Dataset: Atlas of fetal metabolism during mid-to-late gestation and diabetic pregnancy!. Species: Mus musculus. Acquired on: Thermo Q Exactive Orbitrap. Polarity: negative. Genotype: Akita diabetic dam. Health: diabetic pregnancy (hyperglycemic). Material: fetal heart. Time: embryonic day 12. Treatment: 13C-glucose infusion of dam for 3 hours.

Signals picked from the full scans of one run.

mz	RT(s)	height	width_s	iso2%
293.1788	91	2.1e6	22	-
255.2436	91	2.1e6	22	-
308.2953	91	1.4e6	30	-
303.1991	91	8.5e5	25	-
309.1740	91	8.5e5	19	-
327.2323	91	8.5e5	19	-
403.3061	91	8.4e5	22	-
255.2623	91	8.3e5	16	-
255.2065	91	8.2e5	22	-
313.0783	91	7.9e5	19	-
431.3370	91	7.5e5	27	-
485.4036	91	7.4e5	31	-
353.1998	91	7.4e5	22	-
70.8160	91	7.2e5	27	-
401.3262	91	6.6e5	27	-
901.4433	91	6.3e5	11	-
337.3109	91	6.2e5	22	-
321.2100	91	6.0e5	16	-
469.2491	91	5.8e5	25	-
96.9581	91	5.8e5	16	-
870.5842	91	5.3e5	33	-
79.9554	91	5.1e5	22	-
421.2256	91	4.5e5	22	-
91.2442	91	4.4e5	19	-
303.2328	91	4.3e5	22	-
183.0101	91	4.2e5	22	-
746.5110	91	3.9e5	25	-
277.1437	91	3.8e5	16	-
353.2147	91	3.7e5	25	-
337.1835	91	3.1e5	25	-
255.2325	94	5.5e8	22	1
447.1335	94	1.6e7	19	-
449.1494	94	9.0e6	22	-
357.3005	94	8.7e6	27	3
297.2430	94	8.2e6	19	4
282.2798	94	6.2e6	30	-
241.2167	94	5.2e6	22	-
269.2484	94	4.3e6	25	-
329.2691	94	3.5e6	27	-
253.2171	94	3.5e6	19	91
283.2806	94	2.6e6	27	-
400.3059	94	2.4e6	30	-
401.2901	94	1.7e6	30	-
279.2328	94	1.7e6	27	-
613.5404	94	1.6e6	16	-
298.2384	94	1.6e6	19	-
280.2771	94	1.5e6	30	-
239.0592	94	1.4e6	22	-
372.2745	94	1.2e6	25	-
283.1353	94	1.1e6	14	-
326.2696	94	1.1e6	22	-
267.2325	94	1.0e6	19	-
239.2010	94	9.6e5	16	-
280.2848	94	9.4e5	25	-
371.2796	94	9.4e5	19	-
280.1374	94	9.2e5	16	-
275.1682	94	8.8e5	16	-
585.5085	94	8.6e5	16	-
280.2357	94	7.9e5	22	-
373.2951	94	7.7e5	22	-
340.2486	94	7.2e5	22	-
335.1861	94	6.6e5	27	-
280.3301	94	6.0e5	14	-
280.2984	94	5.8e5	22	-
586.5125	94	5.7e5	14	-
283.2970	94	5.6e5	22	-
323.1683	94	5.5e5	22	-
279.1269	94	5.4e5	19	-
301.2383	94	5.3e5	16	-
794.5531	94	4.6e5	33	-
339.1634	94	4.4e5	11	-
641.5715	94	4.3e5	16	-
309.2792	94	4.3e5	22	-
868.5681	94	4.3e5	36	-
270.2074	94	4.0e5	19	-
233.1543	94	3.7e5	27	-
341.1783	94	2.9e5	25	-
280.2642	97	3.5e8	30	2
227.2011	97	1.4e8	19	1
278.2486	97	3.9e7	25	5
199.1694	97	9.8e6	16	-
269.2119	97	6.4e6	19	-
385.1780	97	5.2e6	22	9
248.0797	97	4.9e6	22	-
255.1887	97	3.6e6	19	-
342.2643	97	3.3e6	30	-
384.3114	97	3.2e6	30	-
299.2588	97	2.6e6	19	-
271.2275	97	2.5e6	19	-
324.2536	97	2.3e6	27	-
355.1674	97	2.1e6	25	-
255.2731	97	2.1e6	16	-
283.2126	97	2.1e6	25	32
356.2800	97	1.8e6	30	-
213.1852	97	1.6e6	16	-
294.2429	97	1.5e6	25	-
311.2223	97	1.4e6	19	-
283.3117	97	1.2e6	25	-
412.1888	97	1.0e6	22	-
283.1915	97	9.4e5	16	-
295.2269	97	9.0e5	19	-
265.1006	97	8.5e5	22	-
70.0661	97	8.4e5	30	-
197.1537	97	8.3e5	14	-
412.1756	97	8.0e5	19	-
373.2589	97	7.8e5	25	-
283.2281	97	7.6e5	14	-
241.1807	97	7.6e5	16	-
225.1854	97	6.9e5	14	-
255.1972	97	6.8e5	19	-
536.5032	97	6.7e5	19	-
255.2672	97	6.5e5	11	-
283.3280	97	5.9e5	30	-
267.1960	97	5.7e5	17	-
297.2794	97	5.0e5	22	-
265.1916	97	4.7e5	27	-
255.0876	97	4.6e5	16	-
257.2123	97	4.1e5	11	-
309.1529	97	4.0e5	16	-
249.1495	97	3.3e5	19	-
845.5719	97	3.2e5	36	-
254.2486	100	1.7e7	27	2
171.1379	100	1.3e7	17	-
265.1079	100	4.6e6	22	-
385.1651	100	4.2e6	22	-
255.2798	100	2.8e6	19	-
292.2278	100	2.7e6	27	-
296.2588	100	2.5e6	22	-
280.2142	100	2.4e6	19	-
185.1537	100	2.4e6	14	-
205.1589	100	2.2e6	25	-
280.3185	100	2.1e6	16	-
401.1598	100	2.1e6	22	-
211.1331	100	1.9e6	17	-
269.1394	100	1.8e6	19	-
283.3191	100	1.6e6	22	-
227.1644	100	1.4e6	14	-
241.0714	100	1.4e6	16	-
145.0493	100	9.5e5	22	-
280.2004	100	7.8e5	27	-
227.2405	100	7.4e5	19	-
313.2377	100	7.3e5	19	-
308.2229	100	6.5e5	22	-
280.2288	100	5.4e5	19	-
198.1854	100	5.1e5	22	-
239.1285	100	5.0e5	19	-
255.2910	100	4.6e5	17	-
280.2061	100	4.4e5	33	-
429.1549	100	4.4e5	19	-
255.1599	100	4.2e5	30	-
227.2922	100	3.3e5	19	-
278.1980	100	2.9e5	19	-
417.1548	102	1.4e7	22	5
312.2542	102	2.8e6	19	-
314.2697	102	2.8e6	19	-
253.1443	102	1.8e6	14	-
310.2385	102	1.8e6	25	-
255.3411	102	1.3e6	25	-
226.2170	102	1.2e6	22	-
280.3889	102	1.0e6	22	-
255.1275	102	1.0e6	22	-
213.1487	102	9.7e5	14	-
169.1222	102	9.6e5	11	-
280.1427	102	9.1e5	14	-
255.1782	102	8.8e5	22	-
183.1379	102	5.0e5	14	-
241.1442	102	5.0e5	25	-
604.3242	102	4.2e5	19	-
85.0281	102	4.1e5	19	-
528.2716	102	4.0e5	27	-
326.2331	102	3.9e5	16	-
157.1222	105	1.3e7	14	-
165.0397	105	2.7e6	17	-
155.1065	105	2.3e6	16	-
556.3242	105	1.5e6	19	-
500.2770	105	9.5e5	22	-
199.1332	105	7.7e5	19	-
460.3272	105	7.3e5	22	-
276.2332	105	4.8e5	25	-
393.2774	105	4.7e5	30	-
580.3237	105	4.3e5	17	-
149.0232	105	4.1e5	25	-
251.2009	105	3.0e5	27	-
143.1065	108	7.3e7	14	-
328.2488	108	1.4e6	16	-
99.0438	108	7.1e5	17	-
283.1391	108	6.5e5	22	-
227.1280	108	6.2e5	22	-
433.1498	108	5.7e5	22	-
155.0701	108	5.0e5	22	-
215.1646	108	3.4e5	19	-
358.1865	108	3.1e5	11	-
91.2436	108	3.0e5	33	-
484.3270	108	3.0e5	17	-
582.3396	108	2.9e5	19	-
163.0753	111	1.5e7	11	-
148.9513	111	5.8e6	17	-
233.0761	111	3.3e6	14	-
239.1759	111	3.3e6	14	-
242.1756	111	2.4e6	14	-
141.0908	111	2.2e6	11	-
467.1594	111	1.4e6	11	-
170.1175	111	1.3e6	19	-
185.1173	111	1.2e6	17	-
143.0701	111	6.2e5	17	-
584.3559	111	6.1e5	22	-
201.1486	111	3.3e5	17	-
299.2700	111	3.1e5	11	-
162.0185	111	2.9e5	14	-
431.1339	113	3.1e6	14	-
227.1760	113	1.2e6	11	-
253.0716	113	9.8e5	11	-
465.1437	113	8.2e5	17	-
341.2801	113	6.2e5	17	-
213.1124	113	6.0e5	17	-
202.0535	113	3.6e5	11	-
190.1439	116	1.3e7	11	-
129.0908	116	1.0e7	11	-
121.0282	116	3.5e6	14	-
415.1392	116	2.6e6	14	-
171.1016	116	1.4e6	14	-
159.1015	116	1.1e6	20	-
232.0682	116	8.2e5	11	-
165.0181	116	8.0e5	14	-
164.9769	116	7.7e5	8	-
127.0751	116	7.5e5	14	-
172.1332	116	7.0e5	11	-
145.0857	116	6.7e5	8	-
311.0768	116	5.9e5	11	-
173.1173	116	5.7e5	19	-
187.1330	116	5.3e5	25	-
213.1600	116	4.7e5	8	-
169.0859	116	3.6e5	25	-
199.1443	119	3.2e7	9	-
115.0752	119	2.8e7	9	-
135.0438	119	1.9e7	23	-
275.0686	119	4.7e6	9	-
336.0364	119	4.4e6	9	-
129.0544	119	4.3e6	11	-
157.0858	119	2.7e6	11	-
254.1158	119	2.1e6	11	-
181.1336	119	2.1e6	9	-
207.0112	119	1.6e6	12	-
202.1075	119	1.1e6	11	-
283.1185	119	9.3e5	11	-
257.1753	119	6.7e5	14	-
113.0595	119	6.5e5	23	-
185.0809	119	6.2e5	20	-
200.1283	119	5.5e5	17	-
149.0595	119	5.5e5	11	-
243.1596	119	5.3e5	11	-
154.0861	119	5.0e5	11	-
187.0966	119	4.9e5	20	-
271.1914	119	4.9e5	11	-
338.0322	119	3.5e5	9	-
178.0499	119	3.2e5	9	-
267.0873	119	3.1e5	9	-
242.1393	119	3.0e5	9	-
217.1073	119	3.0e5	11	-
199.0061	122	4.4e5	18	-
357.0610	122	4.1e5	15	-
178.0262	122	3.9e5	15	-
103.0387	128	8.0e5	24	-
137.0232	128	3.3e5	27	-
148.9997	131	5.4e6	21	-
179.0104	131	7.4e5	24	-
91.0207	131	7.0e5	21	-
172.9903	131	5.3e5	18	-
665.3002	131	3.1e5	21	-
101.0594	133	2.9e6	43	-
115.0386	133	3.1e5	36	-
121.0629	143	1.7e6	12	-
121.0134	146	5.7e6	41	-
121.0245	146	3.0e6	31	-
121.0198	146	1.5e6	25	-
121.0375	146	1.5e6	32	-
121.0094	146	1.5e6	18	-
122.0164	146	4.5e5	32	-
122.0456	146	3.6e5	15	-
121.0281	149	5.4e8	38	-
77.0381	149	1.3e6	25	-
125.0341	149	3.6e5	41	-
121.0442	152	4.3e6	13	-
121.0147	152	4.1e6	9	-
121.0469	152	1.2e6	38	-
154.9972	152	5.7e5	19	-
121.0308	155	1.7e7	12	13
121.0319	155	1.2e7	12	18
121.0332	155	4.6e6	12	47
120.9926	155	3.1e6	25	-
121.0347	155	2.2e6	18	100
122.0353	155	8.5e5	18	-
121.0421	158	3.5e6	34	-
121.0428	161	3.5e6	35	-
186.1124	164	2.8e6	59	-
121.0634	164	2.5e6	41	-
117.0544	164	1.1e6	47	-
242.9821	164	3.2e5	44	-
208.0639	164	3.0e5	41	-
87.0438	168	1.3e6	45	-
120.9941	168	8.7e5	22	-
194.0118	171	6.5e5	35	-
85.0281	177	4.6e5	45	-
217.0030	187	7.8e5	48	31
133.9905	187	7.0e5	32	-
136.9980	190	5.4e5	22	-
103.0387	196	3.9e6	51	-
111.0187	199	1.7e6	32	2
87.0074	212	4.2e5	35	-
218.1028	215	7.7e6	54	1
437.2133	215	4.1e5	42	-
134.0460	218	7.2e5	45	-
73.0282	218	6.7e5	38	-
130.0497	225	5.0e5	45	4
208.1182	228	4.1e5	41	-
166.0169	235	2.2e6	35	8
103.0387	238	5.1e6	35	1
89.0230	238	5.0e5	19	-
196.0276	241	8.4e5	38	4
92.0328	241	5.7e5	13	-
164.0706	244	3.5e6	28	1
111.0187	244	1.7e6	41	2
181.0496	244	1.1e6	35	-
90.0264	247	3.0e6	10	-
160.0603	247	7.2e5	44	-
92.0331	250	1.8e7	13	-
178.0169	250	3.8e6	38	4
135.0650	254	2.2e6	35	1
89.0450	254	4.3e5	13	-
92.0331	257	3.2e7	12	1
90.0264	257	1.1e7	16	4
166.0532	257	3.8e6	38	-
89.0136	257	1.2e6	29	-
89.0325	257	8.8e5	16	64
89.0231	260	1.0e8	32	7
187.0409	263	1.6e6	28	14
89.0318	263	1.2e6	29	46
190.0510	263	8.9e5	28	6
186.0445	263	3.8e5	28	79
92.0424	263	3.7e5	25	-
92.0331	266	2.9e7	22	1
90.0264	266	9.7e6	22	4
130.0861	266	6.4e6	13	-
135.0300	266	6.8e5	31	-
360.0710	266	5.7e5	38	-
89.0288	269	2.9e5	19	7
166.0532	272	3.5e6	51	-
221.0115	272	4.3e5	22	13
89.0450	272	3.8e5	16	-
130.0861	279	6.6e6	25	-
152.0011	279	3.4e6	19	4
161.0444	279	6.8e5	29	-
89.0145	279	5.5e5	16	-
128.0341	282	1.3e6	38	4
133.0492	282	3.2e5	29	-
89.0231	288	2.5e7	13	-
217.0822	288	5.9e5	29	11
202.1076	288	3.1e5	44	-
146.9648	291	1.6e6	22	-
116.0704	291	6.0e5	31	-
273.0760	291	3.4e5	28	-
89.0231	295	7.8e6	13	-
178.0711	295	7.1e5	31	-
156.0120	295	3.2e5	32	-
155.0087	298	1.5e6	32	-
148.0427	301	1.6e6	29	4
144.0291	304	3.4e5	26	-
139.0137	307	6.1e5	26	-
146.0448	310	3.4e6	26	2
203.0818	310	1.5e6	29	-
124.9901	317	6.6e5	22	-
303.0110	323	3.0e5	35	-
199.0367	326	5.2e7	28	1
399.0820	326	2.1e7	22	3
421.0640	326	8.5e5	28	3
242.0777	326	5.8e5	29	-
621.1088	326	5.8e5	19	4
407.0677	326	5.5e5	22	-
199.0288	329	3.8e5	16	-
199.0669	329	3.2e5	31	-
221.0189	333	6.1e5	38	-
410.1249	333	5.5e5	35	-
199.0081	333	3.1e5	19	-
391.0643	336	2.4e6	22	3
383.0462	336	6.1e5	16	-
243.0618	336	5.3e5	35	-
124.0060	336	3.5e5	12	-
191.0188	339	8.0e6	32	1
116.0704	339	4.0e6	25	-
129.0180	339	3.1e6	35	1
443.1065	342	3.9e5	25	-
171.0652	342	3.4e5	31	-
187.0966	345	1.2e6	28	-
373.0022	345	8.4e5	22	6
166.0532	348	3.0e6	80	-
376.1178	348	8.7e5	25	4
294.9929	348	4.4e5	32	3
137.9854	348	3.0e5	28	-
124.0061	351	7.7e5	25	-
480.1394	351	3.0e5	25	-
